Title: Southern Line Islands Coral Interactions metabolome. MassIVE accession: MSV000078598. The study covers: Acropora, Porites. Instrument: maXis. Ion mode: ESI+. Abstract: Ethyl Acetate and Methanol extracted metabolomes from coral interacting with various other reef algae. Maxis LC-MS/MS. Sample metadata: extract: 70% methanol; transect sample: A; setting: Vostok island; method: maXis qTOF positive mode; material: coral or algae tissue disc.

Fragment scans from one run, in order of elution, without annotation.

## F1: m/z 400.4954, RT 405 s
++++ (over 60%): 161.191, 278.731, 137.151, 133.118, 193.023, 211.228, 289.239, 97.098, 129.121, 159.176, 296.176, 328.739, 293.316, 125.043, 150.146, 175.202, 241.160, 109.143, 153.120, 238.205, 298.252, 103.116, 123.164, 213.247, 135.130, 161.161, 343.277, 147.169

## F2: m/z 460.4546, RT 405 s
++++ (over 60%): 177.054, 417.392
+++ (25 to 60%): 195.073, 418.384, 172.195, 419.418, 193.150, 393.809, 229.286, 277.712, 263.221, 325.718, 405.841, 261.248, 286.292, 125.045, 270.282, 104.141, 423.410, 395.340
++ (5 to 25%): 113.063, 177.187, 223.065, 246.212, 296.166, 403.414, 237.152, 286.317

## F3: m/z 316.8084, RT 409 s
++++ (over 60%): 269.778, 260.758, 261.263
+++ (25 to 60%): 184.145, 296.178, 136.983, 243.776, 122.149, 270.276, 270.728, 121.995, 299.358, 261.783, 245.173, 282.797, 169.111, 185.156, 100.112, 173.163, 231.206, 296.088, 149.190, 221.255, 257.195, 155.011, 224.193, 226.111, 303.782

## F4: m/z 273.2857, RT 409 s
++++ (over 60%): 223.078, 195.079, 150.109, 237.161, 105.110, 139.021, 221.090, 160.102, 215.084, 256.216, 136.987, 171.110, 177.228, 264.159, 265.221, 184.160, 190.096, 122.043, 224.148, 258.217, 146.152, 183.049, 223.098, 271.327
+++ (25 to 60%): 193.028, 254.127, 132.105, 222.088

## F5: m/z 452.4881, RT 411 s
++++ (over 60%): 115.116, 231.098, 180.201, 144.156, 293.160, 253.018, 301.058, 163.173, 336.315, 98.984, 165.119, 255.786, 371.192, 107.123, 131.136, 401.472, 437.181, 132.134, 155.069, 195.175, 338.999, 348.327, 378.413, 374.393, 414.169, 423.420, 99.031, 261.178

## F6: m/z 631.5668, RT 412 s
++++ (over 60%): 155.069, 315.388
+++ (25 to 60%): 491.370, 378.193, 240.194, 629.551, 484.257, 184.153, 227.277, 333.281, 152.172, 236.234, 317.193, 560.899, 280.279, 442.529, 446.465, 518.997, 592.516, 159.173, 320.281, 352.373, 375.395, 372.336, 404.817, 629.142, 196.216, 273.311

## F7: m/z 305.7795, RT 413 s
++++ (over 60%): 163.005, 177.126, 91.097, 150.088, 118.966, 201.208
+++ (25 to 60%): 237.073, 269.736, 128.982, 175.216, 267.254, 154.999, 181.025, 167.169, 185.151, 260.755, 130.114, 211.049, 136.985, 166.123, 184.143, 189.231, 267.211, 286.346, 179.169, 275.801, 129.114, 217.165

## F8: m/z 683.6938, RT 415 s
++++ (over 60%): 683.697
+++ (25 to 60%): 361.414, 602.993, 285.236
++ (5 to 25%): 229.123, 259.188, 364.443, 461.486, 556.406, 359.184, 585.593, 625.005, 554.386, 556.500, 372.309, 204.214, 502.462, 504.526, 582.442, 680.731, 365.277, 379.332, 520.322, 338.706, 494.552, 532.194, 155.066, 337.352

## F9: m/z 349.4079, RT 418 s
++++ (over 60%): 179.212
+++ (25 to 60%): 161.192, 125.152, 125.112, 105.108, 148.170, 194.997, 143.144, 123.125, 235.256, 163.178, 193.037, 193.227, 124.138, 347.269, 135.169, 177.219, 253.173, 282.319, 185.122, 279.280, 282.034, 101.060, 300.264, 123.160, 250.970
++ (5 to 25%): 180.213, 307.219

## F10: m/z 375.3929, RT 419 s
++++ (over 60%): 375.395
+++ (25 to 60%): 137.115, 360.422, 103.004, 282.998, 287.290, 199.163, 230.065, 110.116, 212.077, 373.301, 143.140, 121.149, 108.007, 149.155, 359.414, 307.275, 140.969, 187.000, 247.166, 249.041, 249.192, 303.771, 135.162, 191.199, 316.346, 119.133, 281.991

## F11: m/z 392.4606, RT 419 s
++++ (over 60%): 149.072, 255.178, 150.088
+++ (25 to 60%): 216.154, 305.324, 166.149, 233.990, 216.233, 259.213, 136.129, 96.086, 188.074, 201.109, 232.228, 244.171, 281.209, 183.002, 318.979, 337.316, 107.127, 123.083, 127.054, 197.213, 208.210, 185.048, 364.424, 347.351, 360.037

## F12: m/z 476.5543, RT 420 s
++++ (over 60%): 121.143, 431.416, 269.769, 123.089, 144.151, 323.084, 343.928, 453.423
+++ (25 to 60%): 247.288, 236.243, 258.173, 470.130, 149.194, 171.187, 173.191, 273.967, 195.105, 409.351, 135.169, 261.288, 109.144, 345.103, 406.332, 129.121, 211.173, 473.499, 165.152, 294.948

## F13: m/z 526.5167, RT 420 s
++++ (over 60%): 184.143
+++ (25 to 60%): 155.070, 242.135, 421.437, 113.094, 205.163, 339.395, 334.306
++ (5 to 25%): 133.156, 261.207, 295.023, 343.260, 68.011, 277.258, 163.209, 201.143, 230.185, 249.204, 364.823, 247.053, 341.349, 219.129, 220.209, 319.285, 340.419, 443.316, 447.395, 463.545

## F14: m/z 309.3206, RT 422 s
++++ (over 60%): 107.088, 233.984, 109.110, 117.078, 291.200, 104.017, 164.023, 287.310, 118.963, 193.028, 254.248, 133.117, 164.189, 187.036, 138.979, 263.189, 123.158, 154.990, 190.119, 207.112, 212.994, 226.108, 101.984, 107.115, 125.046, 146.161, 163.005, 184.141

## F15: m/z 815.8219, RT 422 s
++++ (over 60%): 815.818
+++ (25 to 60%): 253.271, 309.267, 504.530, 528.550, 325.316, 556.673, 477.530, 499.993
++ (5 to 25%): 643.451, 306.313, 502.471, 363.364, 553.007, 693.517, 813.126, 477.178, 618.741, 728.754, 223.178, 375.399, 393.369, 565.528, 545.478, 594.431, 289.017, 444.444, 476.465

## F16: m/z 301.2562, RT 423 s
++++ (over 60%): 136.982
+++ (25 to 60%): 107.121, 120.963, 130.128, 265.117, 115.116, 233.163, 163.092, 165.093, 234.158, 131.051, 148.114, 161.168, 125.074, 253.236, 188.184, 227.145, 240.073, 168.050, 137.043, 155.004, 221.152, 165.034, 191.180, 125.112, 127.056, 185.208, 166.126

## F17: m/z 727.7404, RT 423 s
++++ (over 60%): 727.739
++ (5 to 25%): 448.465, 460.480, 390.299, 516.439, 276.271, 578.390, 509.460, 525.438, 205.228, 375.415, 387.373, 493.247, 302.254, 407.456, 667.591, 317.303, 331.347, 195.208, 212.204, 348.836, 301.251, 325.356, 522.513, 543.021, 348.398, 440.475, 335.330

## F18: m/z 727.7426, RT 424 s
++++ (over 60%): 727.745
++ (5 to 25%): 385.317, 448.486, 725.703, 266.022, 313.274, 341.326, 328.332, 449.372, 178.174, 460.264, 712.059, 450.508, 419.335, 633.428, 339.373, 414.429, 725.582, 398.399, 502.975, 177.155, 353.024, 580.983, 578.520, 269.200, 309.316, 374.455, 427.402

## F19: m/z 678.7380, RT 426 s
++++ (over 60%): 133.137, 413.453, 678.731
+++ (25 to 60%): 175.163, 385.337, 407.369, 251.140, 561.498, 349.394, 291.347, 397.394, 579.401, 305.317, 317.381, 292.342, 331.296, 616.623, 343.360, 661.731, 195.180, 392.481, 533.366, 539.017, 565.055, 545.436, 553.302, 612.592, 207.777

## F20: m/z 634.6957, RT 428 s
++++ (over 60%): 377.307, 357.357, 291.343, 177.183, 144.151, 207.224, 449.385, 173.161, 236.212, 414.388, 133.131, 207.181, 106.116, 460.563, 465.497, 501.454, 245.214, 333.343
+++ (25 to 60%): 230.191, 205.191, 213.130, 503.998, 533.380, 303.265, 215.105, 219.223, 318.364, 377.396

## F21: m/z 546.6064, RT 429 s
++++ (over 60%): 461.444
+++ (25 to 60%): 247.301, 133.133, 291.350, 192.131, 184.142, 487.474, 260.201, 443.425, 488.461, 121.111, 147.043, 149.158, 302.129, 407.806, 382.442, 351.022, 420.484, 471.443, 209.195, 143.941, 162.087, 207.143, 257.154, 177.176, 191.180, 335.330, 443.254

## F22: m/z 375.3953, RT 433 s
++++ (over 60%): 375.392
+++ (25 to 60%): 313.313, 299.010, 315.328, 181.087, 196.172, 226.222, 136.985, 158.982, 162.033, 315.289, 293.197, 228.193, 122.109, 149.148, 135.169, 249.201, 285.263, 110.924
++ (5 to 25%): 203.246, 220.865, 146.079, 261.223, 266.276, 141.116, 183.182, 190.232, 318.286

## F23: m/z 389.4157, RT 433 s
++++ (over 60%): 136.983, 149.076
+++ (25 to 60%): 314.706, 191.042, 118.132, 276.227, 233.127, 387.376, 111.090, 373.370, 174.174, 211.042, 326.213, 387.344, 136.171, 118.968, 163.173, 180.041, 207.040, 303.296, 176.168, 334.106, 149.111, 171.051, 175.145, 358.811, 203.257, 241.194

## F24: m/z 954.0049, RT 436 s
++++ (over 60%): 488.501
+++ (25 to 60%): 489.502
++ (5 to 25%): 490.514, 466.506, 467.514, 445.441, 445.477, 510.496, 607.616, 155.061, 406.488, 570.500
+ (up to 5%): 392.453, 475.423, 484.217, 613.508, 198.122, 409.415, 489.846, 428.427, 543.657, 576.683, 880.825, 220.123, 290.317, 447.084, 447.455, 468.503

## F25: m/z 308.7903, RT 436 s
++++ (over 60%): 136.982
+++ (25 to 60%): 129.126, 288.266, 183.139, 125.145, 305.145, 249.239, 181.153, 257.189, 184.069, 211.049, 235.207, 255.248, 113.100, 147.012, 237.201, 269.753, 193.222, 303.064, 281.193, 95.117, 193.039, 139.172, 225.145, 184.140, 218.196, 233.212
++ (5 to 25%): 187.218

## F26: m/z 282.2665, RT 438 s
++++ (over 60%): 199.113, 136.987, 223.220, 224.024, 274.774, 99.081, 119.129, 170.981, 137.183, 165.004, 235.207, 255.194, 149.094, 169.066, 193.033, 150.183, 280.302, 149.060, 230.043, 118.965, 142.099, 125.054, 197.023, 207.149, 211.045, 213.084, 229.060, 134.143

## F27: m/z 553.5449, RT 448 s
++++ (over 60%): 107.108, 553.546, 119.127, 551.565, 211.219, 229.213, 451.433, 169.166, 92.095, 469.448, 149.153, 194.184
+++ (25 to 60%): 203.192, 170.175, 275.828, 251.266, 412.995, 157.158, 225.265, 110.112, 181.170, 198.235, 209.231, 217.203, 219.191, 235.137, 474.555, 493.441

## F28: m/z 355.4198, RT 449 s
++++ (over 60%): 355.418
+++ (25 to 60%): 129.124, 181.031, 211.249, 245.245, 303.133, 113.121, 156.154, 109.143, 329.223, 201.064, 304.688, 95.132, 131.134, 155.146, 185.181, 161.196, 158.165, 123.162, 219.182, 232.161, 289.301, 157.932, 113.107, 169.066, 241.095, 251.185, 151.170

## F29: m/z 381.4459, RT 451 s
++++ (over 60%): 179.213, 131.134, 180.212, 219.253, 347.021, 349.416
+++ (25 to 60%): 363.429, 246.206, 293.322, 251.276, 251.303, 296.009, 112.141, 95.124, 143.159, 56.063, 123.125, 147.175, 191.216, 213.252, 235.253, 305.282, 195.214, 133.152, 214.166, 153.058, 255.242, 145.152

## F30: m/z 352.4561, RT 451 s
++++ (over 60%): 95.124, 119.131, 157.158, 277.265, 220.256, 222.192
+++ (25 to 60%): 55.044, 224.286, 325.230, 235.250, 311.013, 336.066, 113.100, 159.148, 216.233, 331.369, 119.092, 120.122, 110.104, 137.148, 97.099, 109.145, 108.116, 143.135, 210.260, 287.202, 121.146, 221.179

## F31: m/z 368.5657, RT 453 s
++++ (over 60%): 121.141, 113.141, 182.181, 327.330, 105.042, 138.119, 200.204, 223.193, 127.090, 151.160, 358.110, 133.149, 109.135, 205.194, 233.141, 96.123, 119.129, 125.060, 135.130, 265.053, 293.705, 301.289, 136.126, 177.229, 247.247, 136.161, 154.997, 291.207

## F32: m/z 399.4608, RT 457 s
++++ (over 60%): 399.462, 135.134
+++ (25 to 60%): 138.185, 313.327, 137.148, 123.164, 135.169, 242.792, 397.394, 195.180, 113.035, 284.104, 304.306, 192.109, 225.193, 264.295, 323.972, 229.165, 337.338, 179.820, 279.190, 186.171, 193.164, 151.060, 233.178, 287.263, 331.300, 124.094

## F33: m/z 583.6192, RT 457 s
++++ (over 60%): 580.617, 302.330, 215.234, 345.380, 334.368, 138.152, 208.969, 377.056, 374.440, 153.095, 295.343, 304.219, 516.344, 108.125, 235.152, 273.252, 280.772, 513.408, 515.539, 567.006, 580.567, 343.312, 49.072, 235.247, 297.367, 383.398, 115.118, 164.988

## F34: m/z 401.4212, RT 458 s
++++ (over 60%): 399.456
+++ (25 to 60%): 149.148, 149.192, 107.127, 341.305, 167.127, 177.113, 246.175, 279.167, 298.294, 319.349, 300.243, 305.286, 341.235, 317.308, 337.213
++ (5 to 25%): 95.121, 186.971, 271.203, 123.129, 317.356, 204.132, 212.222, 342.343, 144.065, 221.197, 273.015, 306.835

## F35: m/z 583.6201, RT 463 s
++++ (over 60%): 581.620, 302.326, 583.615
+++ (25 to 60%): 303.331, 281.804, 389.836, 269.246, 580.615, 159.203, 273.297, 359.327, 581.439, 175.184, 119.131, 425.392, 467.041, 165.188, 253.252, 305.241, 467.152, 487.336, 145.894, 160.802, 529.892, 168.159, 290.789, 400.455, 174.178

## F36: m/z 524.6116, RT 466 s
++++ (over 60%): 184.145, 522.792
+++ (25 to 60%): 524.615, 195.216, 302.337, 361.020, 522.583, 347.429, 313.239, 183.107, 240.193, 335.328, 383.320, 260.185, 223.167, 345.217, 109.137, 347.318, 347.355, 166.120, 424.945, 262.267, 290.793, 334.328, 199.113, 251.286, 463.216, 506.602

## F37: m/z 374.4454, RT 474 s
++++ (over 60%): 123.126, 374.448, 303.359
+++ (25 to 60%): 305.286, 127.016, 289.284, 233.130, 233.184, 262.251, 121.145, 163.209, 237.244, 319.317, 111.123, 183.150, 119.055, 155.004, 235.173, 193.172, 196.160, 345.314, 175.171, 261.249, 223.167, 263.225, 265.254, 332.355, 133.117

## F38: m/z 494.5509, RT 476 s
++++ (over 60%): 185.153, 413.487, 491.555, 147.137, 439.407, 149.997, 185.116, 185.187, 238.208, 313.323, 361.163
+++ (25 to 60%): 171.174, 405.346, 249.283, 322.222, 492.434, 149.187, 194.169, 320.242, 433.437, 435.493, 197.165, 163.033, 415.442, 432.524, 492.505, 163.138, 195.203

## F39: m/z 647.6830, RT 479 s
++++ (over 60%): 343.325
+++ (25 to 60%): 361.342
++ (5 to 25%): 344.328, 327.342, 345.340, 362.341, 363.340, 321.390, 645.680, 263.726, 335.384
+ (up to 5%): 375.341, 328.336, 391.354, 255.188, 258.240, 345.378, 321.304, 324.319, 168.169, 229.207, 292.298, 644.593, 136.126, 109.145, 161.117, 329.881, 344.373

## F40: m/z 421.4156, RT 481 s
++++ (over 60%): 153.111
+++ (25 to 60%): 171.130, 154.115, 421.421, 309.247, 419.433, 125.105, 135.095
++ (5 to 25%): 267.209, 59.953, 300.999, 173.156, 191.128, 227.220, 264.271, 113.035, 303.276, 315.384, 344.334, 391.244, 107.125, 121.108, 309.305, 331.386, 163.206, 265.234, 121.146, 171.182

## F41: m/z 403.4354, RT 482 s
++++ (over 60%): 343.322, 403.439, 401.455, 193.125
+++ (25 to 60%): 93.109, 111.132, 235.100, 99.017, 237.201, 231.183, 203.257, 335.268, 347.332, 344.328, 345.347, 371.418, 91.091, 123.167, 219.259, 193.150, 145.154, 205.234, 371.391, 147.171, 305.369, 361.339, 401.496, 151.060

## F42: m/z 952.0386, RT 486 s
++++ (over 60%): 343.325
++ (5 to 25%): 344.330, 361.338, 328.343, 343.378, 277.251, 347.331, 163.214, 649.687, 295.198, 308.309, 551.636, 323.262, 910.328, 426.395, 429.351, 509.204, 603.487, 651.728, 653.666, 546.543, 363.352, 627.645, 725.984, 547.609, 601.650, 485.365, 645.741

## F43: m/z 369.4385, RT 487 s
++++ (over 60%): 369.437
+++ (25 to 60%): 329.346, 242.212, 63.065, 239.146, 287.267, 132.152, 155.153, 169.089, 365.378, 236.231, 64.960, 109.104, 109.139, 283.236, 367.318, 123.122, 119.129, 191.166, 187.079, 121.110, 129.122, 217.277, 95.132, 219.179, 235.146, 286.201, 355.388

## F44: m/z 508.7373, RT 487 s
++++ (over 60%): 508.737
++ (5 to 25%): 489.486, 179.134, 135.134, 506.528, 151.133, 372.366, 506.674, 154.144, 104.075, 163.046, 197.163, 265.257, 389.393, 104.141, 270.214, 185.154, 395.294, 430.437, 237.247, 321.326, 452.466, 139.122, 280.352, 306.132, 344.234, 188.233, 219.087

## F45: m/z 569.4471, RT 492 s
++++ (over 60%): 569.447, 293.272, 280.262, 354.357, 329.126, 267.248, 370.360, 121.147, 205.263, 237.732, 448.406, 199.202, 301.248, 333.728, 347.318, 508.728, 331.314, 451.476, 281.243, 324.273, 530.708
+++ (25 to 60%): 150.105, 234.246, 271.223, 408.453, 531.743, 389.376, 513.615

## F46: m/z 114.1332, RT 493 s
++++ (over 60%): 114.135
+ (up to 5%): 73.933

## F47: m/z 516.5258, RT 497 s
++++ (over 60%): 516.525, 456.481
+++ (25 to 60%): 248.224, 266.239, 213.161, 335.347, 473.485
++ (5 to 25%): 514.676, 344.309, 220.231, 400.376, 139.122, 404.316, 457.545, 513.567, 419.428, 121.104, 174.190, 267.232, 405.354, 440.354, 259.069, 343.310, 217.171, 273.255, 482.489, 149.192, 202.200

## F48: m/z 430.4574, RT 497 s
++++ (over 60%): 318.289
+++ (25 to 60%): 345.337, 161.042, 430.457, 345.369, 179.137, 231.192, 333.357, 319.295, 371.353, 375.392, 372.317, 339.417, 361.368, 331.231
++ (5 to 25%): 181.154, 112.893, 247.799, 334.383, 423.318, 177.054, 401.400, 305.321, 351.373, 415.438, 161.193, 127.157, 363.353

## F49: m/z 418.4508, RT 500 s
++++ (over 60%): 418.448
+++ (25 to 60%): 294.262, 410.435, 361.337, 333.354, 165.142, 237.211, 236.941, 172.173, 174.994, 291.302, 293.242, 109.010, 190.179, 219.194, 325.334, 137.111, 222.180, 232.188, 306.313, 122.084, 155.073, 173.201, 351.356, 383.160, 105.114, 261.230, 278.300

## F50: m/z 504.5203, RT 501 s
++++ (over 60%): 504.518, 444.485
+++ (25 to 60%): 163.034, 332.307, 236.214, 392.354, 445.535, 445.434, 492.588, 252.217, 445.492, 254.233, 501.499, 284.275, 487.462, 488.563, 502.681, 167.202, 390.341, 415.844, 207.175, 234.240, 124.163, 502.586, 219.083, 279.210, 332.337, 411.444

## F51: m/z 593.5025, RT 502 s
++++ (over 60%): 593.503
+++ (25 to 60%): 591.601
++ (5 to 25%): 590.572, 533.465, 295.304, 110.146, 590.449, 104.108, 591.665, 107.849, 469.491, 313.322, 591.112, 530.552, 133.133, 194.233, 217.238, 335.366, 532.569, 281.256, 331.387, 124.129, 262.239, 273.292, 289.277, 321.365, 164.978, 244.221
